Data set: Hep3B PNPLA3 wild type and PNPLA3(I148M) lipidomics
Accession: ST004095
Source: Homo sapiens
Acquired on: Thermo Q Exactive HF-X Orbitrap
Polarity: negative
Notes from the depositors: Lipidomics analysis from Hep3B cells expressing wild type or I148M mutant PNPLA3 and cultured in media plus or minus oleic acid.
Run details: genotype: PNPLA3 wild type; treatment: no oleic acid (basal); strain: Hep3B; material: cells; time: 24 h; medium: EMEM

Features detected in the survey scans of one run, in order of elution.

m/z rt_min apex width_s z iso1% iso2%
714.624 23.40 1.0e5 149 - - -
248.890 23.40 7.7e4 14 - - -
497.458 23.40 4.2e4 29 - - -
493.463 23.40 4.0e4 102 - - -
709.647 23.41 2.6e5 181 - - -
542.486 23.41 6.2e4 21 - - -
369.338 23.41 5.3e4 14 - - -
810.910 23.41 4.1e4 27 - - -
265.148 23.41 4.0e4 69 - - -
699.602 23.41 3.8e4 13 - - -
1028.870 23.43 2.3e5 194 - - -
748.619 23.43 8.1e4 153 - - -
462.323 23.43 7.2e4 107 - - -
570.518 23.43 5.6e4 6 - - -
696.658 23.44 5.5e4 39 - - -
817.838 23.44 3.6e4 74 - - -
639.594 23.46 1.5e5 185 - - -
1007.897 23.46 4.9e4 78 - - -
1013.878 23.47 4.3e4 49 - - -
740.847 23.49 3.5e4 14 - - -
621.475 23.50 3.9e4 66 - - -
737.581 23.52 1.1e5 158 1 50 -
1141.843 23.52 4.1e4 10 - - -
239.129 23.55 4.6e4 27 - - -
497.440 23.56 4.9e4 127 - - -
812.585 23.58 6.0e4 21 - - -
326.188 23.59 3.9e4 127 - - -
248.972 23.61 1.8e5 95 - - -
580.576 23.61 4.6e4 66 - - -
691.698 23.61 3.8e4 94 - - -
731.623 23.63 2.5e5 181 1 25 -
659.454 23.63 4.0e4 74 - - -
1044.857 23.66 4.1e4 75 - - -
701.584 23.67 3.0e5 193 - - -
297.162 23.69 3.7e4 184 - - -
727.600 23.72 1.1e5 155 - - -
1011.871 23.72 1.0e5 148 - - -
640.596 23.72 8.7e4 157 - - -
203.929 23.72 4.5e4 14 - - -
566.902 23.72 3.6e4 36 - - -
743.596 23.73 1.8e5 177 - - -
811.582 23.73 9.3e4 98 - - -
742.633 23.75 5.7e4 35 - - -
525.471 23.76 5.8e4 248 - - -
825.632 23.76 4.6e4 34 - - -
741.569 23.76 3.6e4 7 - - -
685.506 23.79 6.3e4 9 - - -
1012.875 23.81 7.1e4 147 - - -
703.591 23.82 5.3e4 92 - - -
685.589 23.84 5.8e4 147 - - -
571.476 23.84 4.8e4 72 - - -
553.502 23.84 4.3e4 226 - - -
529.472 23.87 5.1e4 50 - - -
543.445 23.87 3.6e4 66 - - -
717.612 23.91 4.4e4 93 - - -
713.538 23.93 5.6e4 20 - - -
816.608 23.93 4.4e4 77 - - -
249.035 23.93 3.7e4 11 - - -
727.649 23.94 9.8e4 155 - - -
585.535 23.96 4.1e4 91 - - -
1142.846 23.96 3.9e4 29 - - -
506.982 23.97 3.5e4 50 - - -
214.431 23.99 7.1e4 17 - - -
740.848 23.99 3.5e4 35 - - -
726.645 24.00 2.9e5 193 - - -
513.452 24.00 1.3e5 181 - - -
248.886 24.00 4.9e4 31 - - -
1097.860 24.00 3.9e4 81 - - -
233.154 24.00 3.5e4 29 - - -
248.945 24.02 5.9e4 13 - - -
751.717 24.02 5.6e4 184 - - -
531.409 24.02 5.4e4 64 - - -
541.464 24.02 5.3e4 16 - - -
627.540 24.02 3.5e4 32 - - -
758.650 24.03 5.4e4 34 - - -
249.031 24.03 4.8e4 16 - - -
599.508 24.03 3.8e4 36 - - -
742.923 24.05 4.2e4 94 - - -
443.373 24.05 3.7e4 34 - - -
637.590 24.06 6.3e4 15 - - -
653.609 24.06 4.0e4 23 - - -
1027.867 24.08 3.2e5 194 - - -
611.563 24.08 2.3e5 185 - - -
584.534 24.08 1.5e5 185 - - -
485.420 24.08 1.2e5 186 1 48 -
744.599 24.08 1.0e5 153 - - -
723.686 24.08 7.1e4 88 - - -
781.608 24.08 5.5e4 91 - - -
625.578 24.08 4.6e4 162 - - -
702.588 24.09 1.5e5 154 - - -
710.650 24.09 1.3e5 179 - - -
1080.861 24.09 3.8e4 25 - - -
610.562 24.11 8.1e4 148 - - -
1013.879 24.11 4.9e4 21 - - -
313.239 24.11 3.6e4 44 - - -
695.656 24.12 8.8e4 165 - - -
720.590 24.12 7.3e4 56 - - -
557.503 24.12 3.9e4 123 - - -
659.455 24.14 3.5e4 12 - - -
458.392 24.17 4.0e4 64 - - -
441.395 24.17 3.5e4 19 - - -
513.434 24.20 5.2e4 29 - - -
795.635 24.20 4.4e4 58 - - -
773.642 24.21 5.9e4 106 1 55 -
721.586 24.23 4.7e4 81 - - -
653.608 24.23 3.6e4 7 - - -
841.627 24.24 4.4e4 96 - - -
658.478 24.26 3.8e4 11 - - -
1141.844 24.27 5.5e4 39 - - -
825.633 24.27 4.2e4 58 - - -
862.594 24.30 3.8e4 41 - - -
215.129 24.32 4.0e4 37 - - -
1018.840 24.32 3.7e4 68 1 65 -
612.566 24.33 1.0e5 184 - - -
512.477 24.33 3.5e4 18 - - -
386.940 24.35 4.1e4 43 - - -
686.509 24.35 3.9e4 95 - - -
397.369 24.36 1.7e5 228 - - -
667.626 24.36 1.2e5 154 1 55 -
483.442 24.36 9.0e4 174 - - -
556.502 24.38 1.8e5 186 - - -
214.430 24.38 7.0e4 6 - - -
249.034 24.38 5.1e4 41 - - -
615.503 24.38 4.2e4 44 - - -
687.486 24.38 3.7e4 19 - - -
747.617 24.39 3.3e5 193 - - -
469.426 24.39 3.7e4 85 - - -
636.638 24.39 3.6e4 18 - - -
770.575 24.41 7.0e4 99 - - -
227.982 24.41 5.8e4 50 - - -
457.388 24.42 9.3e4 163 - - -
677.544 24.44 5.9e4 76 - - -
1008.901 24.44 4.2e4 31 - - -
1095.854 24.46 1.2e5 99 - - -
823.624 24.46 3.8e4 37 - - -
499.418 24.46 3.6e4 169 - - -
798.606 24.48 3.5e5 99 - - -
213.911 24.48 7.2e4 183 - - -
214.432 24.48 7.1e4 53 - - -
693.652 24.48 3.6e4 12 - - -
583.531 24.51 3.0e5 186 - - -
764.608 24.51 4.5e4 49 - - -
779.748 24.51 3.8e4 42 - - -
769.570 24.54 1.3e5 99 - - -
761.605 24.55 5.0e4 8 - - -
715.614 24.57 8.8e4 78 - - -
840.622 24.57 6.5e4 99 - - -
782.611 24.57 3.7e4 34 - - -
793.630 24.58 2.8e5 99 1 51 -
861.593 24.60 1.1e5 94 - - -
762.601 24.61 2.1e5 154 - - -
723.627 24.61 4.0e4 126 - - -
699.604 24.66 4.6e4 16 - - -
777.634 24.67 1.1e5 97 1 61 -
728.603 24.69 5.7e4 24 - - -
716.617 24.69 5.1e4 25 - - -
248.945 24.69 4.7e4 9 - - -
585.535 24.70 4.2e4 17 - - -
800.613 24.70 3.6e4 21 - - -
711.655 24.75 4.5e4 63 - - -
659.454 24.76 3.6e4 24 - - -
795.588 24.78 6.2e4 23 - - -
249.031 24.79 4.0e4 40 - - -
839.619 24.80 1.1e5 97 - - -
657.475 24.80 6.9e4 140 - - -
1079.858 24.80 5.8e4 19 1 40 -
743.633 24.80 4.3e4 142 - - -
719.587 24.82 1.4e5 97 - - -
763.605 24.82 1.1e5 97 - - -
735.582 24.83 3.0e5 186 - - -
317.965 24.85 3.6e4 18 - - -
687.485 24.86 3.6e4 12 - - -
248.889 24.88 4.3e4 13 - - -
315.254 24.88 4.0e4 30 - - -
1142.846 24.89 4.0e4 60 - - -
210.916 24.89 3.8e4 73 - - -
359.071 24.89 3.5e4 69 - - -
214.429 24.91 6.7e4 21 - - -
1017.838 24.91 5.2e4 50 - - -
844.596 24.92 1.7e5 97 - - -
541.485 24.94 1.1e5 186 - - -
248.945 24.94 4.8e4 5 - - -
621.476 24.94 4.6e4 20 - - -
297.162 24.94 3.6e4 5 - - -
622.623 24.94 3.6e4 27 - - -
799.610 24.95 1.1e5 97 - - -
629.443 24.95 5.7e4 87 - - -
597.547 24.95 5.5e4 41 - - -
249.035 24.95 3.7e4 14 - - -
741.569 24.97 4.7e4 12 - - -
860.591 24.98 2.8e5 97 - - -
1096.857 24.98 8.1e4 97 - - -
1044.857 24.98 5.1e4 14 - - -
815.563 24.98 5.0e4 87 - - -
300.920 24.98 4.1e4 26 - - -
843.593 25.00 2.9e5 97 - - -
233.930 25.01 2.4e5 46 - - -
202.939 25.01 1.7e5 5 - - -
232.930 25.01 1.3e5 15 - - -
203.941 25.01 9.1e4 13 - - -
